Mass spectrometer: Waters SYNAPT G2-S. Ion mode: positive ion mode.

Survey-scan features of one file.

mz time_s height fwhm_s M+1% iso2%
121.102 385 1.5e4 29 - -
505.239 385 1.4e4 29 - -
365.120 385 1.1e4 26 - -
305.186 385 9.5e3 58 - -
337.252 385 4.9e3 38 - -
289.179 385 4.8e3 21 - -
133.102 385 4.4e3 75 - -
476.191 389 4.8e4 21 25 -
201.055 389 3.1e4 17 14 -
300.160 389 7.7e3 29 - -
322.201 389 7.2e3 21 - -
398.254 389 5.3e3 29 - -
333.243 389 3.5e3 29 - -
336.217 393 4.6e4 22 19 -
413.178 393 4.6e4 17 20 -
435.198 393 4.3e4 17 - -
344.243 393 3.3e4 21 - -
201.164 393 2.1e4 17 - -
367.136 393 1.9e4 38 - -
503.224 393 1.4e4 12 - -
287.200 393 1.3e4 17 - -
400.269 393 1.3e4 13 - -
237.148 393 1.3e4 17 - -
219.174 393 1.1e4 17 - -
199.022 393 1.1e4 21 - -
529.261 393 1.0e4 21 - -
353.157 393 5.3e3 25 - -
389.120 393 5.3e3 17 - -
293.136 393 5.2e3 29 - -
159.117 393 5.1e3 50 - -
549.266 393 5.0e3 29 40 -
197.081 393 4.5e3 17 - -
233.117 393 4.5e3 34 - -
427.194 393 4.5e3 17 - -
259.168 393 4.4e3 25 - -
377.194 393 4.4e3 25 - -
437.178 393 3.8e3 36 - -
481.206 393 3.6e3 22 - -
411.234 393 3.5e3 21 - -
302.232 397 1.7e6 12 - -
356.243 397 9.7e4 17 19 -
330.227 397 4.6e4 22 - -
478.206 397 2.9e4 13 - -
153.128 397 2.7e4 33 - -
465.247 397 1.9e4 21 - -
135.117 397 1.7e4 17 - -
177.091 397 1.1e4 25 - -
265.141 397 5.8e3 13 - -
275.163 397 5.2e3 16 - -
312.217 402 6.1e5 16 16 -
451.193 402 2.7e4 16 - -
253.143 402 2.0e4 21 - -
595.347 402 1.5e4 16 38 -
439.193 402 7.9e3 21 26 -
275.127 402 7.1e3 29 - -
369.112 402 4.3e3 16 - -
147.117 402 4.2e3 83 - -
334.200 402 4.1e3 12 - -
161.096 402 3.8e3 16 - -
314.233 406 6.8e5 12 16 -
255.159 406 2.4e4 12 - -
295.151 406 1.2e4 26 - -
279.159 406 9.2e3 17 - -
204.087 406 6.7e3 26 - -
191.106 406 6.4e3 38 - -
138.055 406 6.1e3 21 - -
151.076 406 5.6e3 34 - -
189.164 406 5.5e3 38 - -
207.174 406 5.1e3 29 - -
277.142 406 5.0e3 33 - -
326.232 406 4.9e3 12 - -
360.217 406 3.5e3 12 - -
160.043 409 2.9e6 12 - -
114.038 409 1.8e6 16 - -
351.101 409 5.7e4 16 - -
314.175 409 7.7e3 29 - -
118.066 409 5.3e3 53 - -
358.258 414 1.9e6 13 19 -
357.278 414 3.6e4 17 - -
453.172 414 3.5e4 17 - -
591.313 414 3.0e4 21 33 8
237.149 414 3.0e4 21 - -
485.234 414 1.4e4 17 - -
321.167 414 1.2e4 21 - -
355.263 414 7.6e3 38 - -
607.307 414 7.2e3 16 - -
487.229 414 7.1e3 16 - -
435.199 414 6.6e3 25 - -
219.174 414 5.2e3 21 - -
183.118 414 4.3e3 26 - -
273.185 414 3.6e3 21 - -
415.193 418 2.3e4 17 - -
382.258 418 1.3e4 21 - -
179.143 418 1.3e4 17 - -
317.251 418 1.2e4 17 - -
161.133 418 1.1e4 17 - -
257.226 418 1.0e4 20 - -
533.271 418 6.8e3 37 - -
391.208 418 3.6e3 21 - -
489.245 423 6.5e4 17 - -
441.209 423 3.9e4 17 23 -
291.120 423 1.9e4 17 - -
251.128 423 1.6e4 13 - -
369.151 423 1.3e4 21 - -
265.178 423 6.5e3 17 - -
651.370 423 5.5e3 12 - -
215.180 423 4.4e3 17 - -
199.148 423 4.3e3 13 - -
261.109 423 4.1e3 17 - -
589.296 423 3.7e3 22 - -
255.211 426 7.5e4 13 19 -
431.242 426 7.3e4 17 - -
340.248 426 3.6e4 17 33 -
328.248 426 1.8e4 17 - -
437.213 426 1.4e4 17 24 -
413.178 426 1.3e4 20 - -
393.151 426 1.2e4 13 - -
300.159 426 8.2e3 20 - -
145.102 426 6.4e3 20 - -
449.252 426 5.2e3 20 - -
251.163 426 4.6e3 33 - -
414.300 431 9.2e4 15 28 -
432.310 431 1.7e4 25 - -
330.263 431 7.5e3 15 - -
344.188 431 6.6e3 12 - -
512.266 431 6.2e3 24 - -
609.362 431 4.4e3 20 - -
555.308 435 5.1e4 12 30 -
513.266 435 2.2e4 29 26 -
384.274 435 9.5e3 24 - -
443.223 435 5.4e3 28 - -
279.232 435 5.4e3 24 - -
467.226 435 3.6e3 17 - -
470.287 438 1.0e4 24 - -
591.313 443 1.6e4 20 28 -
342.263 443 1.3e4 15 - -
357.278 443 1.1e4 12 - -
283.242 443 4.3e3 20 - -
416.316 446 7.5e4 12 - -
485.267 446 2.2e4 17 - -
355.263 446 7.8e3 17 - -
479.275 446 5.9e3 28 - -
288.290 451 3.1e4 16 - -
515.281 451 1.2e4 16 - -
449.251 455 4.8e3 20 26 -
237.148 455 4.4e3 25 - -
405.225 455 3.7e3 20 27 -
209.118 463 1.3e4 20 - -
517.276 466 4.6e3 20 - -
359.240 494 2.4e4 15 15 -
139.988 499 5.6e3 124 - -
241.178 499 5.0e3 20 - -
332.331 502 8.8e3 16 - -
365.136 522 4.7e4 12 - -
335.125 527 7.3e4 13 - -
301.141 530 1.6e4 12 - -
507.301 538 7.0e3 25 - -
529.314 538 3.8e3 16 - -
228.233 543 4.6e3 20 - -
595.381 547 8.7e3 20 - -
639.406 547 6.3e3 12 - -
463.302 547 4.8e3 12 - -
419.276 547 4.8e3 12 - -
350.266 550 9.4e3 15 - -
375.250 550 6.3e3 12 29 -
282.280 550 4.0e3 12 - -
429.318 563 1.9e4 17 - -
297.240 563 1.9e4 12 18 -
473.344 563 1.7e4 21 - -
385.292 563 1.1e4 17 - -
341.266 563 1.0e4 17 21 -
311.256 575 4.1e4 17 18 -
355.282 575 1.5e4 17 21 -
327.230 575 3.5e3 28 - -
337.235 579 2.3e4 12 - -
256.264 579 4.5e3 15 - -
144.102 583 6.3e3 104 - -
282.222 587 1.6e4 16 18 -
325.271 592 8.9e3 13 - -
217.105 592 3.9e3 248 11 -
170.097 595 6.4e3 244 - -
173.079 628 3.6e3 244 11 -
413.265 631 4.3e3 20 24 -
393.297 635 1.4e4 15 - -
429.239 635 3.5e3 20 26 13
229.141 639 3.8e3 247 - -
610.183 648 7.7e3 16 51 40
631.111 648 6.0e3 16 45 39
457.270 656 3.5e3 20 31 -
701.408 675 6.3e3 13 - -
685.433 675 4.4e3 13 - -
557.093 762 1.7e4 24 49 36
536.164 762 5.8e3 20 - -
124.087 790 2.1e4 23 7 -
102.128 790 6.1e3 16 - -
247.166 790 4.0e3 25 - -
103.956 795 6.8e3 184 - -
371.162 795 3.8e3 15 - -
144.983 795 3.6e3 179 - -
705.131 799 5.4e3 12 - -
